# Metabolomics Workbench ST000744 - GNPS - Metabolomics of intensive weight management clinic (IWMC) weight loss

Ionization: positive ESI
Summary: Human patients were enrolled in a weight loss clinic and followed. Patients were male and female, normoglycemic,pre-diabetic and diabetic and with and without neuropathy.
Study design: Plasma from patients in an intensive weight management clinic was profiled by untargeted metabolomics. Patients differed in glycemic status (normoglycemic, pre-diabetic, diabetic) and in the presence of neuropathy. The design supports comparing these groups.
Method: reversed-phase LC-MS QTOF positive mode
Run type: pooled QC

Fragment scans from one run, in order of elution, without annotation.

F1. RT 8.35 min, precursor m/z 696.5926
696.596:100 581.534:25 369.358:12 369.343:8 679.432:7 59.063:7 581.563:6 567.308:6 623.400:5 309.285:4 661.570:4 655.355:4 655.326:2 555.375:2

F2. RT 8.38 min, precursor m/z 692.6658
692.663:100 414.270:79 413.267:59 301.140:25 302.144:16 59.062:6 674.642:3 675.534:3 657.539:2 433.343:2 454.411:2

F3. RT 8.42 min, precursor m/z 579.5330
579.536:100 301.142:69

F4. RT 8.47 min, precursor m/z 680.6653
680.664:100 663.454:81 607.390:26 495.262:18 551.327:17 383.315:17 407.313:17 575.502:16 59.063:11 381.300:6 435.348:4 439.209:4 604.600:3 603.539:3

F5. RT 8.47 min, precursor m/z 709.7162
709.716:100 88.113:17 604.601:13 622.607:5 264.268:2 59.062:1

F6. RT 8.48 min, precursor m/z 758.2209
758.221:100 281.052:25 503.108:20 429.089:15 341.019:12 355.070:9 415.036:9 221.084:5 147.065:3 326.967:3 207.033:2 184.073:2 267.000:2 295.104:1

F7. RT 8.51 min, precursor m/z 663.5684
607.389:100 663.565:86 551.323:80 495.262:76 369.351:43 439.200:21 295.224:11 383.133:9 645.629:9 645.539:6 277.214:4 278.282:4 477.438:3 327.077:3

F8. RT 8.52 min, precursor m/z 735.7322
735.732:100 88.113:16 630.629:7 630.607:6 648.623:4 339.289:2 630.657:2 610.255:2 733.399:2 262.250:1 591.433:1 718.515:1 282.278:1 59.061:1

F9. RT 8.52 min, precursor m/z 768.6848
768.679:100 88.112:13 282.279:12 389.305:11 184.070:10 308.287:6 627.534:5 579.539:5 310.317:4 627.562:3 361.262:3 751.537:2 686.451:2 369.353:2

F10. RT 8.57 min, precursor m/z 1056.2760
1056.276:100 371.101:15 445.120:11 355.069:11 429.085:8 341.016:4 281.051:3 519.137:2 266.998:1 503.101:1 297.084:1 415.039:1 223.061:1

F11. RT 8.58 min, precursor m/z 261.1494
98.977:100 139.999:48 141.006:27 158.996:18 159.029:16 159.998:11 140.989:10 99.981:8 201.062:8 82.999:8 160.007:7 160.101:7 159.034:7 160.034:4

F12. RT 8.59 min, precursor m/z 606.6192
606.614:100 588.606:18 266.284:13 340.357:4 284.296:3 279.126:1 494.214:1 529.885:1

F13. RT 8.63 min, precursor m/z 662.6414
644.630:100 662.639:30 264.269:14 278.284:13 626.622:9 462.365:6 440.380:6 439.379:4 461.363:3 614.620:3 282.276:2 296.296:2

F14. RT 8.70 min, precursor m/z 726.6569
726.654:100 685.432:14 88.113:8 357.203:6 523.463:5 310.310:5 495.438:4 358.202:4 467.401:4 371.356:4 370.349:3 709.606:2 691.606:2 369.354:2

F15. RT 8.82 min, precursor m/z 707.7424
491.406:100 88.114:70 429.241:47 620.639:46 690.704:45 524.486:40 647.567:27 317.123:24 648.571:20 429.217:17 410.374:11 524.509:6 147.114:3

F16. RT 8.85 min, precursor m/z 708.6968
708.693:100 411.348:38 491.409:20 519.439:20 547.474:13 409.334:12 575.504:12 463.379:12 59.063:11 435.348:10 437.363:6 632.633:4 521.456:3 603.532:3

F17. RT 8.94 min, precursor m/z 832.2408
832.239:100 355.070:38 281.051:14 503.107:8 221.084:8 429.089:8 341.018:6 415.037:5 577.127:4 266.998:3 815.207:3 295.103:2 400.983:2 207.032:2

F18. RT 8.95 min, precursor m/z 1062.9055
672.626:100 1062.911:37 1045.856:18 413.270:12 1045.809:11 311.315:4 310.312:3 308.300:3 184.067:3 637.553:2 638.564:2

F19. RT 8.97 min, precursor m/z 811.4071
811.402:100 709.375:42 184.073:12 600.497:2 538.464:2 752.508:2 793.650:2 693.352:1 185.075:1 550.472:1 552.504:1

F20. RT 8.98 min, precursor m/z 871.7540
854.729:100 598.499:11 836.735:5 575.502:5 597.495:5 576.497:5 853.753:5 576.527:4 784.590:4 573.499:3 572.473:3 184.074:3 600.523:3 261.219:2

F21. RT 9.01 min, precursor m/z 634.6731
616.640:100 266.284:65 368.388:26 284.295:12 617.428:2

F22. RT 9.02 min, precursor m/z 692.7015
414.270:100 413.267:78 692.695:72 301.143:36 302.146:26 59.063:8 657.582:6 686.645:4 347.175:4 674.697:4 675.636:3 657.658:2 88.110:2

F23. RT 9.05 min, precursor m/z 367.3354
88.113:100 367.337:59 89.117:37 159.119:4 322.312:3 145.102:3 173.134:2 280.097:2 147.115:2 133.103:2

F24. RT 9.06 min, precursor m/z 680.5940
663.455:100 369.352:29 607.386:28 551.326:19 495.264:18 645.562:15 680.599:10 439.203:5 367.336:4

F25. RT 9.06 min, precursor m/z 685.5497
468.413:100 440.382:57 467.410:42 439.379:31 496.443:28 412.351:21 411.347:14 495.439:12 524.472:6 317.210:5 369.353:3 183.175:2

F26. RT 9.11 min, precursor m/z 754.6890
754.681:100 523.474:23 551.507:20 88.113:15 495.438:4 481.389:3 467.395:3 710.553:3 719.608:2 719.575:2 236.237:2 369.357:2 579.518:2 89.118:1

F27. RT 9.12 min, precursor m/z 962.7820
962.771:100 927.748:36 601.520:21 625.515:6 599.504:3 645.492:3 623.504:2 647.508:2 309.221:1 909.741:1 339.286:1 945.740:1 651.542:1

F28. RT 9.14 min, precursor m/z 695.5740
580.536:100 369.353:49 327.246:18 309.238:11 579.534:3 147.119:2

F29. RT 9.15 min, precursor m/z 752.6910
88.113:100 59.063:32 523.474:30 711.404:8 361.277:7 750.311:7 89.115:7 750.330:7 392.297:6

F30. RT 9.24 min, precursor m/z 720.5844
720.592:100 369.352:65 579.536:20 703.566:7 703.702:7 685.631:4 335.221:4 685.591:3 175.148:3 685.556:3 317.208:3 257.221:2 184.070:2 285.262:2

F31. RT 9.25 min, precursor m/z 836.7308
836.728:100 563.466:27 537.452:18 549.484:14 591.497:12 819.704:8 551.501:7 521.455:5 565.480:5 523.467:4 577.519:4 619.524:3 623.484:3 819.646:2

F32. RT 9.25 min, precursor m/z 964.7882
964.784:100 929.756:41 603.536:18 601.520:11 686.443:6 627.540:5 647.497:3 645.481:2 946.790:2 947.793:2 649.523:2 575.495:2 685.437:1 860.601:1

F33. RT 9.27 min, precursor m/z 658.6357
640.628:100 658.644:34 360.351:13 369.352:5

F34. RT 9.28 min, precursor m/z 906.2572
906.257:100 429.088:31 355.070:21 341.018:9 281.051:7 221.084:6 503.107:4 889.236:3 295.103:3 415.037:2 207.032:2 266.999:2 400.984:1 651.146:1

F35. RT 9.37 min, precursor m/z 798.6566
798.654:100 575.506:33 391.286:11 525.398:10 501.390:6 149.024:3 713.589:2 499.381:2 161.132:2 279.160:1 184.074:1 527.423:1 261.148:1 527.402:1

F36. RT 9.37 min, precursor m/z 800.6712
782.737:100 800.677:32 264.270:17 502.499:15 599.505:4

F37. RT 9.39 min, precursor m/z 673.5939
673.588:100 369.349:86 367.338:10 305.245:8 147.116:3 175.149:2 243.216:2 135.118:2 655.653:2 273.262:2

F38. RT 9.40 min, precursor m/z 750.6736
750.669:100 88.113:14 453.392:9 477.395:6 575.503:5 561.488:4 491.408:4 451.378:3 549.492:1 563.502:1 505.424:1 465.393:1 479.409:1 589.520:1

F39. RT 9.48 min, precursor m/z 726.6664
726.663:100 481.419:21 509.458:14 467.418:10 453.395:7 537.480:5 685.439:4 439.379:4 88.112:3 467.383:2 543.503:1 495.432:1 685.407:1 509.488:1

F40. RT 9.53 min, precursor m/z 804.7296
413.265:100 414.273:87 577.516:30 621.486:29 745.471:23 744.636:20 507.442:19 786.764:15 508.437:14 787.652:14 523.531:13 602.492:11 547.456:11 531.428:11

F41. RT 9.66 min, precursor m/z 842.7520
545.455:100 599.500:58 825.694:47 547.468:30 571.467:25 597.484:12 543.438:8 601.516:7 807.679:6 573.484:6 263.236:3 261.219:2

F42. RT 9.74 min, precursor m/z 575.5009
575.502:100 279.158:17 280.163:12 149.023:10 205.087:9 206.089:6 150.029:4 296.183:2 557.548:1 95.083:1 573.678:1 263.243:1 297.185:1 297.199:1

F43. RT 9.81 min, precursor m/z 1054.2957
1054.294:100 355.070:21 429.089:14 503.107:13 281.052:10 221.085:6 1037.272:6 341.018:4 577.125:4 415.038:3 295.104:3 369.122:2 207.032:1 147.066:1

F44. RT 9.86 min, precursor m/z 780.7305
481.426:100 521.454:95 563.504:73 535.469:60 507.438:46 509.455:40 549.486:24 537.485:19 493.424:18 577.519:16 591.535:12 495.437:8 763.698:4 745.632:4

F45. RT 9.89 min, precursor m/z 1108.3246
1108.314:100 950.721:54 850.698:40 900.685:34 849.692:26 995.504:18 911.508:18 693.470:17 983.520:15 950.749:14 924.706:12 71.062:10 1073.644:10 1055.661:9

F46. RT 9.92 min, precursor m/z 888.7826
577.518:100 871.739:23 575.504:10 615.499:5 603.533:3 601.515:3 589.481:3 88.112:2

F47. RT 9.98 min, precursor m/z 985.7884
925.711:100 900.709:80 927.730:63 903.735:51 925.749:21 925.652:21 88.112:18 927.683:10 900.763:10 941.725:9 927.776:8 59.063:8 925.791:8 645.509:7

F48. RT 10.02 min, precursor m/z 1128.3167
1128.312:100 429.088:18 355.070:16 503.107:7 281.051:7 1111.289:6 221.084:5 341.017:4 295.103:3 577.124:3 369.121:2 415.036:2 651.142:2 207.032:1

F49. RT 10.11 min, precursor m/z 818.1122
800.785:100 573.515:56 601.518:50 520.551:46 184.074:43 800.832:29 577.513:24 551.486:24 551.510:24 547.454:24 547.559:24 545.460:24 518.520:23 233.189:21

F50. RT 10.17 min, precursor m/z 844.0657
577.501:100 577.524:62 599.525:51 571.473:41 599.485:34 545.455:32 264.273:17 547.464:16 827.691:15 184.072:14 605.565:13 233.183:5

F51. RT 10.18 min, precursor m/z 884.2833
884.283:100 866.826:91 563.502:88 867.744:44 589.523:38 587.504:27 579.822:22 597.485:22 585.484:20 599.502:20 611.505:19 877.723:17 580.833:17 625.516:16

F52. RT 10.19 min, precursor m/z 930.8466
930.838:100 102.129:11 601.518:2 88.113:2 648.626:2 74.098:2 913.738:1 927.821:1 623.511:1 649.510:1 603.545:1 575.499:1 650.646:1 912.864:1

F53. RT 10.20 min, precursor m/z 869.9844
549.479:100 782.550:87 588.598:56 573.506:56 853.736:53 575.532:47 599.497:43 551.481:41 597.479:41 575.492:37 573.478:37 571.469:33 523.474:33 852.760:30

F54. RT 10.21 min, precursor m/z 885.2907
866.827:100 867.835:67 563.503:62 885.287:41 564.503:39 264.268:20 586.589:19 600.507:18 575.499:18 576.503:17 599.507:15 868.752:15 580.833:13 611.503:11

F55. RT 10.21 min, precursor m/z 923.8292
906.760:100 576.505:93 602.520:92 578.520:87 624.504:60 577.517:58 575.501:57 650.519:57 601.516:53 604.535:53 626.521:49 603.533:30 623.501:26 649.516:24

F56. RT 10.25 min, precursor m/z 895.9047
551.502:100 623.505:44 878.741:33 609.862:30 88.115:25 578.530:24 579.537:21 615.622:19 892.834:16 594.866:15 593.830:15 597.485:14 594.833:14 879.783:13

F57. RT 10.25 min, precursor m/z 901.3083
603.525:100 601.511:96 602.519:94 901.321:69 600.506:63 604.532:57 883.768:49 884.767:47 605.540:30 596.858:27 599.501:23 627.526:16 612.885:16 597.860:16

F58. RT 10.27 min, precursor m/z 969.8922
88.113:100 89.117:9 903.743:7 603.542:5 578.515:4 577.527:4

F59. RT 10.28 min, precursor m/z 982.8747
982.878:100 102.129:17 601.521:1

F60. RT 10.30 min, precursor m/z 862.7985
563.497:100 565.510:99 564.508:86 589.504:70 603.524:66 562.491:61 577.508:49 602.520:46 588.505:43 845.751:36 576.506:35 575.497:29 605.542:28 604.536:23
